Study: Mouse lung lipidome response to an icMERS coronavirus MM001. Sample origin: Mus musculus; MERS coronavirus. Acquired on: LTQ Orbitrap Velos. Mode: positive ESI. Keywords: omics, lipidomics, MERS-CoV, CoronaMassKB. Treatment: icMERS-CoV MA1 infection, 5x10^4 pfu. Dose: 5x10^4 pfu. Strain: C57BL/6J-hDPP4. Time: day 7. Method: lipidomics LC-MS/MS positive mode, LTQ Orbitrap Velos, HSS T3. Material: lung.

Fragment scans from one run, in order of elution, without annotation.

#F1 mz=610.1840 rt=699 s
tall [50-100%]: 355.0699. medium [15-50%]: 221.0842	281.0512	285.0098	299.0619. short [0-15%]: 149.0449	167.0555	239.0947	266.9994	344.9768	400.9842	415.0366	418.9952	489.0541.

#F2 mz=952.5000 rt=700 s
tall [50-100%]: 101.0598. medium [15-50%]: 102.0632	111.0442	115.0754	183.1012	187.0964	241.1433	287.1487	288.1521	301.1645	302.1683. short [0-15%]: 129.0548	169.0862	242.1466.

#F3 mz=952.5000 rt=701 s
tall [50-100%]: 689.4795	875.5309. medium [15-50%]: 301.2206	302.1994	487.3443	488.4201	489.3275	675.4631	687.5895	688.5200	817.6241. short [0-15%]: 501.3921	502.4317	674.5409.

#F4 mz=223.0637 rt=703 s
tall [50-100%]: 177.0845	205.1851. medium [15-50%]: 207.1801. short [0-15%]: 105.1258	121.1367	164.2044	165.1781	175.9496	180.2320	181.1646	187.1722	195.2310	206.0505	208.2272.

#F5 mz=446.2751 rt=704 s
tall [50-100%]: 401.2614	428.3072	429.2827	430.2440. medium [15-50%]: 383.2120. short [0-15%]: 329.1923	341.3615	386.3222	389.1745	402.1003	404.4845	405.2736	411.3517	418.1720.

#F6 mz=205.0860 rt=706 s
tall [50-100%]: 149.0700	164.0967	187.1873. medium [15-50%]: 144.9363	147.0146	161.1858	163.2097. short [0-15%]: 103.1425	109.1357	121.0843	135.1325	159.0159	169.0875	188.1750.

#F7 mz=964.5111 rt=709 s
tall [50-100%]: 501.3670	687.4504	701.5270	887.6067. medium [15-50%]: 301.2137	315.2123	487.3454	947.6504. short [0-15%]: 287.1785	515.3812	688.0790	815.5831	829.6650	946.6980.

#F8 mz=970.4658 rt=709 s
tall [50-100%]: 101.0597. medium [15-50%]: 111.0441	115.0754	183.1012	187.0961	241.1431	287.1483	301.1642. short [0-15%]: 129.0544	149.0230	169.0857	201.1115	227.1283	255.1585.

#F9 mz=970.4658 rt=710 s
tall [50-100%]: 687.5378	707.4446	893.5580. medium [15-50%]: 287.2521	301.2086	487.3345	501.3790	507.3849	673.5417	693.4744	953.5831. short [0-15%]: 321.3013	521.2718	835.5453.

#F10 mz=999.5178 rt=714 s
tall [50-100%]: 941.5743. medium [15-50%]: 914.2267. short [0-15%]: 501.5893	651.4890	673.5312	687.5657	688.5203	708.6075	836.7565	851.6613	869.7275	894.6252	939.9100	981.4896.

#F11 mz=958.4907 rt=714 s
tall [50-100%]: 201.1117	323.1389. medium [15-50%]: 111.0441	129.0545	132.0443	183.1013	255.1587	401.2165. short [0-15%]: 101.0598	147.0651	269.0919	329.1590	335.1393	535.2435.

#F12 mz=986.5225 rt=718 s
tall [50-100%]: 111.0441	129.0546	183.1013	201.1118	323.1391. medium [15-50%]: 101.0597	132.0444. short [0-15%]: 147.0652	150.0546	255.1584	269.0924	335.1389	341.1495	401.2170.

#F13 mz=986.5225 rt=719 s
tall [50-100%]: 941.6198. medium [15-50%]: 851.5551. short [0-15%]: 601.5283	651.3809	741.5299	869.5894	897.6609	923.6108	942.6613.

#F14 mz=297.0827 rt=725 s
tall [50-100%]: 279.3219. medium [15-50%]: 281.1595. short [0-15%]: 237.2753	280.3155.

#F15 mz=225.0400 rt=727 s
tall [50-100%]: 207.1671	209.1216. medium [15-50%]: 151.1799	165.1190. short [0-15%]: 105.1261	111.1530	123.0746	141.1357	161.1244	179.1547	183.1546	197.1221	208.1587	210.2452.

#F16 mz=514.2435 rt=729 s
tall [50-100%]: 469.2524	497.5759. medium [15-50%]: 496.6665. short [0-15%]: 371.4416	411.4507	428.4356	429.3573	451.4258	453.8513	456.3392	470.9312	473.2829	478.3492	479.4119.

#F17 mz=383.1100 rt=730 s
tall [50-100%]: 149.0289	217.1599	297.0838. medium [15-50%]: 365.3932. short [0-15%]: 247.2768	281.2465	297.9651	323.2062	325.1974	347.2210	366.3803.

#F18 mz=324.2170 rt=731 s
tall [50-100%]: 279.2160	306.2375. medium [15-50%]: 307.2897. short [0-15%]: 210.2361	211.2283	221.2616	224.8851	235.1375	265.2008	267.3324	279.9815	280.7044	288.3577	289.3142.

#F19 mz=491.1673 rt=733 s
tall [50-100%]: 491.1666. medium [15-50%]: 371.1623. short [0-15%]: 96.8869	127.9772	130.9762	142.9479	164.9206	165.9960	251.0150	351.9534	357.1426	357.3345	362.8172	411.1784.

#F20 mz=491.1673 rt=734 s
tall [50-100%]: 473.3383. medium [15-50%]: 371.2654	411.2743	431.3317	474.3282. short [0-15%]: 381.3000	403.2589	433.3285	435.4153	445.0001	447.3566	450.2246	452.8165	455.2862.

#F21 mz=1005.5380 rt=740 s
tall [50-100%]: 889.6260	920.5576	921.6289	960.6422	987.6722. medium [15-50%]: 722.5486	943.3610	945.7708	947.5190	961.4474	975.2556	984.8180	986.3435	988.7999.

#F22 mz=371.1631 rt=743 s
tall [50-100%]: 371.1634. medium [15-50%]: 259.2157	353.3224	355.1332. short [0-15%]: 129.0511	133.1630	147.0252	177.0601	241.2002	283.2339	311.1317	325.3612	327.3972	354.4224.

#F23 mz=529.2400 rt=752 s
tall [50-100%]: 401.2581	511.3683	512.4437	520.7995. medium [15-50%]: 201.2345	329.2527	469.2737	521.5203. short [0-15%]: 369.0548	371.3766	381.2346	466.2893	471.4693	485.1257.

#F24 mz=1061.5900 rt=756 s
tall [50-100%]: 727.8474	976.6320	1002.7444	1003.6820	1017.3805	1042.6251	1043.3496. medium [15-50%]: 492.2857	493.3208	756.6764	1018.1195	1019.4014	1040.1514	1047.3416.

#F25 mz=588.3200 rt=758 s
tall [50-100%]: 135.0803	571.2951. medium [15-50%]: 136.0837	286.1515	326.1828	327.1859. short [0-15%]: 133.0646	173.0958	191.1064	192.1099	285.1483	287.1544	325.1794	421.2274.

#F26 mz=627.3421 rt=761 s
tall [50-100%]: 244.1712	569.4692	609.3038	610.1115. medium [15-50%]: 300.7687	309.1666	326.3090	341.3414	357.1281	489.3711	531.3234	553.4452	567.2740	582.4985.

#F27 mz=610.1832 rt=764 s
tall [50-100%]: 355.0696. medium [15-50%]: 149.0447	221.0839	239.0945	281.0511	285.0096	299.0617. short [0-15%]: 167.0553	225.0431	266.9986	344.9761	400.9843	415.0369	418.9943.

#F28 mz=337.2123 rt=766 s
tall [50-100%]: 319.3281. medium [15-50%]: 277.2491	320.3238. short [0-15%]: 198.2047	223.2465	235.2188	244.2358	244.9911	253.3114	279.1360	281.2847	291.9832	292.7868	321.1771.

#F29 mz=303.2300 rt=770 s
tall [50-100%]: 285.2672. medium [15-50%]: 267.2615. short [0-15%]: 175.1936	183.1782	187.1685	197.2009	201.1280	203.2133	215.1772	219.2615	233.2462	243.2844	247.2083	257.2359.

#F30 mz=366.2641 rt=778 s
tall [50-100%]: 348.2943. medium [15-50%]: 331.2175	349.3295. short [0-15%]: 143.0620	212.1824	303.1805	306.3449	309.1536	320.7088	330.2771.

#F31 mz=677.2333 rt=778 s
tall [50-100%]: 592.2739. medium [15-50%]: 107.9669	328.8343. short [0-15%]: 105.9283	110.9899	140.8470	233.2692	269.2879	335.9185	357.1454	375.2286	386.9306	494.7759	578.5250.

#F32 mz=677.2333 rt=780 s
tall [50-100%]: 592.4062. short [0-15%]: 450.8086	535.4601	591.1368	593.4334	603.4904	617.2696	619.7538	621.4183	631.5963	635.4188	641.4270	659.0573	659.9185.

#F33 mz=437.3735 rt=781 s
tall [50-100%]: 402.4571	419.4715	420.4482. short [0-15%]: 367.3841	384.3865	392.3383	403.3888.

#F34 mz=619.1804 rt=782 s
tall [50-100%]: 533.1907	602.4319. medium [15-50%]: 148.9598	193.0466	385.0979. short [0-15%]: 199.1012	261.1842	341.0734	391.2259	439.3305	453.2425	534.1679	601.6754.

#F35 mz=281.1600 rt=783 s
tall [50-100%]: 207.1148. medium [15-50%]: 205.0712	206.1005	263.2212. short [0-15%]: 123.0893	149.0065	150.0457	151.0691	221.0908	223.2175	235.2598	245.2440	264.2530.

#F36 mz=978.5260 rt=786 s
tall [50-100%]: 115.0753. medium [15-50%]: 101.0597	111.0440	183.1012	201.1116	241.1429	255.1586	301.1642	315.1799. short [0-15%]: 129.0545	187.0961	387.1993	401.2166	501.2689.

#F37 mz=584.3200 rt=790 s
tall [50-100%]: 452.8735	546.0149. medium [15-50%]: 445.8841	567.3461. short [0-15%]: 261.0317	264.1589	278.1599	287.1930	301.3103	315.1791	497.3773	549.2862	566.1322	575.3281.

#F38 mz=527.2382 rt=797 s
tall [50-100%]: 509.3794	510.4304. medium [15-50%]: 467.3009	469.3311. short [0-15%]: 308.0562	410.3395	423.1923	425.1284	445.2251	453.1938	483.4630	492.1747	497.7215	518.2656.

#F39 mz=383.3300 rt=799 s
tall [50-100%]: 247.2987	365.4188. medium [15-50%]: 217.1798	297.0926	366.2993. short [0-15%]: 95.1098	157.1293	175.1638	239.2316	267.1230	285.3460	325.2691	327.2919	347.4095.

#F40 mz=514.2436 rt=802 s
tall [50-100%]: 497.4082. medium [15-50%]: 496.3306. short [0-15%]: 416.3577	427.2034	428.9742	429.9681	451.3253	454.3842	455.3679	456.3528	461.0249	469.3223	473.4476	479.3785.

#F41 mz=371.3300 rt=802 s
tall [50-100%]: 268.2632. short [0-15%]: 187.1112	371.3281.

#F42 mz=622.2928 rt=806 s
tall [50-100%]: 511.3714. medium [15-50%]: 419.2935. short [0-15%]: 135.0628	227.1303	605.5986.

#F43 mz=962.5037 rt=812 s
tall [50-100%]: 493.3064	777.4904	945.6332. short [0-15%]: 209.1328	227.1736	492.6642	567.3295	719.5885	737.5720	851.6343	877.1058	918.4921	944.5675	946.5408.

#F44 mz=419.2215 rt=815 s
tall [50-100%]: 135.1104	402.3366. medium [15-50%]: 127.1510	275.3194	293.2373	401.4380. short [0-15%]: 149.1693	359.2834	361.3229	375.3344	383.3707	384.3145	403.4187	410.9004.

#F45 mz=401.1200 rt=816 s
tall [50-100%]: 383.3835. medium [15-50%]: 201.1456	300.2806	301.2453	311.3657	329.2367	365.4048	384.2679	392.7117. short [0-15%]: 199.2051	255.3064	257.3251	275.3365	327.1982.

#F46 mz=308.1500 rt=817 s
tall [50-100%]: 251.0813	308.1513. short [0-15%]: 225.0782.

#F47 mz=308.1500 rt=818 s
tall [50-100%]: 251.1541. medium [15-50%]: 290.2692	291.2477. short [0-15%]: 224.2404	225.1745	239.1598	248.2165	249.2769	252.0717	262.2868	263.1430	265.1945	279.2362	292.1169.

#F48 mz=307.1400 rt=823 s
tall [50-100%]: 251.1423	289.2488. medium [15-50%]: 247.1665	249.2390	263.2897	279.2698	290.1819. short [0-15%]: 151.1978	167.0406	193.1249	207.8270	219.2200	225.2272	243.2929.

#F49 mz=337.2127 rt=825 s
tall [50-100%]: 319.3446. medium [15-50%]: 277.2631. short [0-15%]: 165.1921	191.2346	209.2421	221.2160	225.2045	241.2296	249.2712	279.2523	280.3057	281.3283	291.3300	301.2722.

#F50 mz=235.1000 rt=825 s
tall [50-100%]: 118.1227	149.0233	235.0968. short [0-15%]: 128.9535	132.1382	167.0338	217.1945.

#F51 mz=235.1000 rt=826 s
tall [50-100%]: 118.1020. short [0-15%]: 118.8689	149.0961	161.2093	207.2292.

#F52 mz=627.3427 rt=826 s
tall [50-100%]: 591.2701. medium [15-50%]: 128.9532	328.8340. short [0-15%]: 123.1176	135.0800	192.0464	227.2309	260.2386	279.0061	303.3455	326.2314	385.2672	459.5138	491.1670.

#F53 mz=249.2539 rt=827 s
tall [50-100%]: 132.1382. medium [15-50%]: 118.1227. short [0-15%]: 161.0959	207.1239.

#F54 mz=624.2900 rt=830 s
tall [50-100%]: 513.3503. medium [15-50%]: 419.3465. short [0-15%]: 135.0523	229.2911	420.4115	512.4068	514.1160	589.6904	606.8080	607.5154	624.2880.

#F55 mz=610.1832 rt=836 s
tall [50-100%]: 355.0699. medium [15-50%]: 149.0449	221.0841	285.0096	299.0617. short [0-15%]: 167.0554	225.0425	239.0947	266.9991	281.0510	344.9765	400.9840	415.0367	418.9958.

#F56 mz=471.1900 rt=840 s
tall [50-100%]: 403.1284	471.1923. medium [15-50%]: 149.0232	235.0960	236.0995	385.1192	402.1257. short [0-15%]: 150.0265	217.0853	218.0890	219.0912	237.1015	384.1157	401.1231.

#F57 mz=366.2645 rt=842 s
tall [50-100%]: 348.3627	349.3172. medium [15-50%]: 309.1466. short [0-15%]: 111.1289	223.1349	265.3055	306.2400	307.0447	308.1360	320.1832	323.2508	330.3387	331.3296	340.0706.

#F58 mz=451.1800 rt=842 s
tall [50-100%]: 199.0750	303.2428. medium [15-50%]: 149.0231. short [0-15%]: 128.9531	191.1186	233.1658	268.2629	391.2166	401.1216	405.4244	433.1656	451.1757.

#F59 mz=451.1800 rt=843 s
tall [50-100%]: 303.2810. medium [15-50%]: 199.0450	391.2701	433.3028. short [0-15%]: 283.1703	383.2180	392.0373	405.7165	409.3040	410.4069	415.2719	416.3227	434.3624	443.1054.

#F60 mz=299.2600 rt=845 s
tall [50-100%]: 199.0727. medium [15-50%]: 128.9537	162.9285	204.9171	253.1943. short [0-15%]: 95.0844	150.8969	173.0962	193.0393	202.9492	203.0338	255.1748	281.1921	282.2518.

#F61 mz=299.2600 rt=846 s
tall [50-100%]: 199.1454	281.1791. medium [15-50%]: 257.2307	282.2817. short [0-15%]: 154.1317	169.0581	185.1454	211.2359	214.0290	225.2697	239.3038	255.1350	263.2744	267.1571.

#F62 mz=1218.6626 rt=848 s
tall [50-100%]: 111.0442	201.1118. medium [15-50%]: 129.0546	183.1013	255.1586	401.2173. short [0-15%]: 101.0597	147.0648	175.0747	221.0804	293.1395	311.1491	329.1595	383.2045.

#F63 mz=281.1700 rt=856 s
tall [50-100%]: 207.1844	263.3319. medium [15-50%]: 205.1704. short [0-15%]: 150.1072	151.0650	197.2310	221.2750	225.2429	264.2357.

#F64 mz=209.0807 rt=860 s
tall [50-100%]: 148.9985	167.0193	191.1599. short [0-15%]: 103.1086	121.1199	151.0871	168.0309	181.1889	192.1393.

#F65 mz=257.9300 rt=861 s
tall [50-100%]: 241.1735. medium [15-50%]: 198.0620	240.2263. short [0-15%]: 90.1216	91.0928	109.1314	168.1510	169.2168	184.0947	212.1862	213.2286	230.2441	241.8302	243.1598.

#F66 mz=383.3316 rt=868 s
tall [50-100%]: 365.2766. medium [15-50%]: 163.1416	271.2014	323.1110	327.0832	366.2863. short [0-15%]: 157.1703	175.1434	255.2995	297.1072	324.1658	325.2232	337.1893	355.2723.

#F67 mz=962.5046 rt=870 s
tall [50-100%]: 493.4397	777.5155. medium [15-50%]: 945.7051. short [0-15%]: 209.1190	737.6907	778.2411	877.4642	944.1855	945.0046.

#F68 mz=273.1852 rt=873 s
tall [50-100%]: 255.2550. short [0-15%]: 199.2253	217.2714	227.1832	241.3066	256.2057.

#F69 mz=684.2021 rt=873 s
tall [50-100%]: 341.0179	355.0695	359.0282. medium [15-50%]: 149.0448	221.0839	225.0426	239.0948	285.0099	299.0616	429.0884. short [0-15%]: 281.0512	400.9838	418.9919	475.0012.

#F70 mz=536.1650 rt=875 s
tall [50-100%]: 149.0448	281.0511	299.0616. medium [15-50%]: 344.9760	415.0367. short [0-15%]: 167.0552	193.0488	221.0840	223.0634	225.0421	239.0946	326.9655	341.0176	359.0278.

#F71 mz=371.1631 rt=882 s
tall [50-100%]: 259.2302	353.3043	354.9535. medium [15-50%]: 129.0078	147.0000	241.1536	268.3312	283.2213. short [0-15%]: 133.0662	265.1439	311.0401	325.2632	327.1961	329.4100.

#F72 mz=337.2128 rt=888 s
tall [50-100%]: 319.2886. medium [15-50%]: 277.1392. short [0-15%]: 149.1676	217.2469	237.2275	249.1767	279.0731	281.0725	291.2865	293.2302	301.3619	309.3770	320.2381	320.9545.

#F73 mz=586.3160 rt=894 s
tall [50-100%]: 569.4134. medium [15-50%]: 419.3104	475.4209. short [0-15%]: 135.1252	159.1272	191.1875	265.2107	327.2415	457.3599	511.5036	528.3590	539.4314	551.3751	568.4630.

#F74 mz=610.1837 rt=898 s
tall [50-100%]: 221.0842	285.0098	355.0699. medium [15-50%]: 149.0449	239.0950	281.0513	299.0620	400.9846. short [0-15%]: 167.0553	225.0429	266.9991	344.9766	415.0359	418.9947.

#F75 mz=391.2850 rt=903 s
tall [50-100%]: 149.0635	279.2086. medium [15-50%]: 113.1213	167.0352	261.1888. short [0-15%]: 195.2192	317.2584	333.2321	373.3071	374.4081.

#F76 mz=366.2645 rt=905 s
tall [50-100%]: 348.3769. medium [15-50%]: 330.3711	349.3389. short [0-15%]: 268.7689	303.3761	306.1830	307.1169	309.2246	320.3928	321.3051	323.1962	331.3666.

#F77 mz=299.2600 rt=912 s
tall [50-100%]: 162.9285	199.0728	281.1909. medium [15-50%]: 116.8860	139.8158	280.3077	282.2534.

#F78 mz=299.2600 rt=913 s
tall [50-100%]: 281.2605. medium [15-50%]: 199.0476	239.2326	257.1194	282.3112. short [0-15%]: 128.9077	181.1345	211.2104	225.2182	240.2789	241.1525	255.3081	257.9515	271.3260.

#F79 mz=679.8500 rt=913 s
tall [50-100%]: 133.0859	662.2307. medium [15-50%]: 149.0231	193.0492	291.2322	292.2349	576.1567. short [0-15%]: 134.0890	165.0911	177.1116	194.0527	235.0957	248.2095	663.2342.

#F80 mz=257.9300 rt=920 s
tall [50-100%]: 257.9324. medium [15-50%]: 90.0550. short [0-15%]: 118.0627	215.1399	230.2476	240.2314.

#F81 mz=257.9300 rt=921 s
tall [50-100%]: 241.2130. medium [15-50%]: 230.2834. short [0-15%]: 109.1070	111.1059	140.1093	151.0697	158.1394	184.0662	185.2031	199.1922	201.2206	212.2427	213.1931	229.2895.

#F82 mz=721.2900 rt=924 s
tall [50-100%]: 712.5898. medium [15-50%]: 423.2238	612.4724	676.7446	703.2375. short [0-15%]: 623.5414	663.4918	677.6477	685.2755	686.1206	689.6367	704.1487	705.0073	713.6012.

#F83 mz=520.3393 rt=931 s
tall [50-100%]: 184.1032	502.4319. medium [15-50%]: 503.4072. short [0-15%]: 185.0237.

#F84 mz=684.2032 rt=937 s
tall [50-100%]: 341.0178	355.0696	359.0280. medium [15-50%]: 149.0447	221.0840	225.0425	239.0947	285.0095	299.0615	429.0880. short [0-15%]: 167.0552	281.0510	400.9844	418.9942.

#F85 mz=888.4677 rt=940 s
tall [50-100%]: 493.4688	777.5480	870.7360	871.6575. medium [15-50%]: 666.1110	703.7043	737.5439	769.8556	825.4237	828.7882	844.6488. short [0-15%]: 419.3471	807.5679	878.2770.

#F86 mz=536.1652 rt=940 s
tall [50-100%]: 149.0447	281.0509	299.0615. medium [15-50%]: 344.9760	415.0363. short [0-15%]: 147.0650	167.0553	193.0489	221.0841	223.0630	239.0946	326.9656	341.0179	359.0280.

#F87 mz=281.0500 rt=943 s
tall [50-100%]: 207.1077. medium [15-50%]: 151.1226	205.0794	206.1423. short [0-15%]: 110.9951	133.1591	139.1388	149.0735	183.2299	191.1504	225.2763.

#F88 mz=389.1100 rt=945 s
tall [50-100%]: 371.4202. medium [15-50%]: 279.2325	287.2739	372.3469. short [0-15%]: 157.0303	167.0348	192.1762	220.1263	243.2599	259.2003	261.2191	333.1303	335.2956	360.3430.

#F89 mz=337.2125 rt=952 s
tall [50-100%]: 319.2812. medium [15-50%]: 320.2835. short [0-15%]: 137.1683	151.1604	177.1325	191.2310	213.2334	237.0120	259.2441	263.1777	277.3038	279.1620	295.3571	301.2332.

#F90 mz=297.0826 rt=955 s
tall [50-100%]: 279.2171. short [0-15%]: 123.1261	165.2023	209.2303	221.1375	237.2996	251.2159	253.1541	255.2367	261.2998	280.1607	281.1271.

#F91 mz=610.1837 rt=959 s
tall [50-100%]: 355.0699. medium [15-50%]: 149.0449	221.0842	285.0097	299.0618. short [0-15%]: 167.0554	184.0733	239.0947	266.9989	281.0512	344.9763	400.9839	415.0366	418.9945.
